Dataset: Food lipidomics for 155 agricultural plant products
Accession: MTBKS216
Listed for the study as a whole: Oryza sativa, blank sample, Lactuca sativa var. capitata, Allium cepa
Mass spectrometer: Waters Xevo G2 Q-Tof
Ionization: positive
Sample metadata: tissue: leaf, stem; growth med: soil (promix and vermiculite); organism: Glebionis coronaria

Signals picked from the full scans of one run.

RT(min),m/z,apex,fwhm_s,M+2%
8.72,125.106,2.9e2,2,-
8.72,927.804,8.6e2,2,-
8.72,688.487,5.1e2,4,-
8.72,129.101,4.7e2,3,-
8.72,241.201,3.2e2,5,-
8.72,799.634,3.0e2,3,-
8.73,279.157,6.2e2,3,-
8.73,967.844,4.2e2,2,-
8.73,692.509,3.0e2,2,-
8.74,873.581,4.7e2,4,-
8.74,391.299,6.5e2,2,-
8.74,169.131,6.1e2,4,-
8.74,888.810,6.0e2,3,-
8.74,799.645,3.4e2,2,-
8.74,784.556,5.0e2,6,-
8.74,1061.905,4.7e2,3,-
8.74,111.092,4.4e2,4,-
8.74,893.554,4.2e2,2,-
8.74,732.664,3.2e2,2,-
8.75,190.956,1.0e3,7,-
8.75,825.769,6.9e2,1,-
8.75,716.516,5.3e2,2,-
8.75,690.510,9.5e2,3,-
8.75,841.773,7.0e2,2,-
8.75,1035.882,6.4e2,2,-
8.75,895.568,4.0e2,3,-
8.75,692.520,3.4e2,3,-
8.75,158.155,3.0e2,2,-
8.76,824.766,1.4e3,4,17
8.76,750.705,7.8e2,3,-
8.76,994.880,6.8e2,2,-
8.76,927.798,4.7e2,3,-
8.76,690.631,4.2e2,3,-
8.76,392.283,3.6e2,6,-
8.76,760.584,3.3e2,2,-
8.76,183.146,3.0e2,2,-
8.76,409.377,1.4e3,4,-
8.76,712.483,5.1e2,3,-
8.76,894.529,4.4e2,1,-
8.77,840.759,1.2e3,6,-
8.77,170.128,1.0e3,10,-
8.77,538.444,6.6e2,3,-
8.77,429.376,4.2e2,1,-
8.77,782.569,8.1e2,2,-
8.77,995.884,5.2e2,2,-
8.77,759.572,4.2e2,2,-
8.77,737.715,3.8e2,3,-
8.77,1006.854,4.1e2,2,-
8.78,537.439,6.6e2,3,-
8.78,1064.916,4.9e2,2,-
8.78,128.105,3.8e2,2,-
8.78,1276.353,3.6e2,2,-
8.78,872.576,1.3e3,4,-
8.78,824.779,1.0e3,4,-
8.78,780.550,4.8e2,3,-
8.79,1279.354,7.2e2,1,-
8.79,736.710,5.9e2,5,-
8.79,695.462,5.5e2,1,-
8.79,167.033,5.7e2,3,-
8.79,392.292,5.2e2,2,-
8.79,1027.853,4.1e2,2,-
8.79,716.505,3.1e2,3,-
8.80,994.861,8.8e2,3,-
8.80,852.807,7.1e2,6,-
8.80,125.105,5.5e2,2,-
8.80,952.857,5.0e2,2,-
8.80,719.462,4.8e2,3,-
8.80,575.501,4.8e2,2,-
8.80,715.538,3.1e2,3,-
8.80,1277.348,5.3e2,4,-
8.80,996.861,3.1e2,3,-
8.81,965.831,8.1e2,2,-
8.81,1152.996,3.9e2,5,-
8.81,717.441,3.2e2,1,-
8.81,1066.935,5.4e2,1,-
8.81,704.636,4.9e2,1,-
8.81,715.519,2.9e2,3,-
8.81,892.825,1.0e3,2,-
8.81,188.956,9.2e2,6,-
8.81,758.568,7.4e2,10,-
8.81,780.536,3.0e2,1,-
8.82,1005.855,1.4e3,4,-
8.82,841.757,5.3e2,2,-
8.82,118.086,4.4e2,6,-
8.82,1277.383,4.2e2,2,-
8.82,713.491,4.1e2,2,-
8.82,183.148,3.9e2,2,-
8.82,1092.933,3.6e2,2,-
8.82,199.167,3.2e2,7,-
8.82,691.501,6.7e2,7,-
8.82,714.477,4.6e2,3,-
8.82,966.848,3.7e2,5,-
8.82,338.338,3.4e2,5,-
8.82,895.551,3.3e2,5,-
8.83,1113.767,8.7e2,5,-
8.83,954.834,7.6e2,2,-
8.83,893.815,5.1e2,3,-
8.83,1004.894,3.6e2,3,-
8.84,678.617,1.2e3,4,-
8.84,1004.846,1.0e3,4,-
8.84,169.130,5.3e2,4,-
8.84,1028.852,5.2e2,6,-
8.84,190.952,5.0e2,2,-
8.84,279.153,3.9e2,4,-
8.84,952.835,3.8e2,3,-
8.85,1050.913,6.6e2,4,-
8.85,710.472,5.3e2,3,-
8.85,1065.922,1.3e3,4,-
8.85,1114.775,6.1e2,4,-
8.85,715.501,4.4e2,9,-
8.85,816.756,4.4e2,2,-
8.85,392.288,3.2e2,4,-
8.85,576.507,3.0e2,6,-
8.86,1112.751,5.0e2,3,-
8.86,129.102,3.2e2,4,-
8.86,673.479,3.1e2,4,-
8.86,697.474,2.9e2,5,-
8.87,409.378,1.4e3,4,-
8.87,712.494,6.2e2,8,-
8.87,1138.971,3.4e2,7,-
8.88,691.633,6.1e2,6,-
8.88,463.426,4.6e2,4,-
8.88,751.641,4.2e2,3,-
8.88,872.564,1.4e3,4,-
8.88,190.961,4.4e2,3,-
8.88,1025.913,3.8e2,2,-
8.88,882.649,3.4e2,2,-
8.88,636.651,3.4e2,3,-
8.88,171.140,3.0e2,4,-
8.88,833.794,6.5e2,4,-
8.88,795.703,5.9e2,3,-
8.88,169.134,5.2e2,3,-
8.88,882.609,4.8e2,4,-
8.88,327.308,4.1e2,3,-
8.88,691.495,4.1e2,4,-
8.89,881.629,8.6e2,1,-
8.89,871.539,7.9e2,3,-
8.89,818.760,4.4e2,4,-
8.89,756.541,4.1e2,2,-
8.89,396.354,3.5e2,4,-
8.89,861.772,3.2e2,2,-
8.90,832.783,1.1e3,4,-
8.90,537.442,7.1e2,4,-
8.90,617.620,5.3e2,3,-
8.90,782.579,4.9e2,1,-
8.90,880.612,4.0e2,3,-
8.90,575.511,2.9e2,2,-
8.90,188.957,9.7e2,5,-
8.90,562.534,9.1e2,5,-
8.90,879.596,7.9e2,1,-
8.90,903.815,7.0e2,1,-
8.90,818.780,5.5e2,3,-
8.90,692.638,4.7e2,1,-
8.90,679.621,3.7e2,3,-
8.90,759.567,3.0e2,11,-
8.91,1025.867,1.1e3,2,-
8.91,878.806,9.8e2,4,-
8.91,691.623,6.5e2,5,-
8.91,713.490,3.7e2,4,-
8.91,892.537,3.0e2,2,-
8.91,1005.882,3.4e2,2,-
8.91,838.802,3.1e2,2,-
8.92,463.411,8.7e2,3,-
8.92,873.593,5.1e2,6,-
8.92,864.804,3.0e2,2,-
8.92,850.778,9.4e2,2,-
8.92,719.477,3.2e2,2,-
8.92,688.491,3.8e2,2,-
8.93,691.511,7.0e2,4,-
8.93,279.158,4.6e2,6,-
8.93,784.550,4.2e2,3,-
8.93,1404.014,3.2e2,2,-
8.93,758.566,5.3e2,3,-
8.93,617.634,5.3e2,2,-
8.93,562.524,5.2e2,3,-
8.93,207.154,4.9e2,1,-
8.93,114.092,3.1e2,2,-
8.93,167.036,3.1e2,2,-
8.94,917.832,8.8e2,2,-
8.94,782.554,4.0e2,4,-
8.94,882.619,3.4e2,3,-
8.94,409.379,1.3e3,2,-
8.94,918.830,8.4e2,4,-
8.94,111.093,4.3e2,1,-
8.94,879.826,3.7e2,3,-
8.95,872.577,1.2e3,9,-
8.95,816.747,4.8e2,1,-
8.95,118.085,4.0e2,2,-
8.95,404.776,2.9e2,2,-
8.95,391.283,1.4e3,11,-
8.95,691.613,3.9e2,2,-
8.95,756.567,3.7e2,3,-
8.96,889.541,8.5e2,1,-
8.96,695.458,5.1e2,1,-
8.96,904.819,9.1e2,4,-
8.96,918.845,5.7e2,4,-
8.96,334.271,5.2e2,1,-
8.96,808.554,4.2e2,2,-
8.96,840.757,3.1e2,2,-
8.96,946.848,4.7e2,2,-
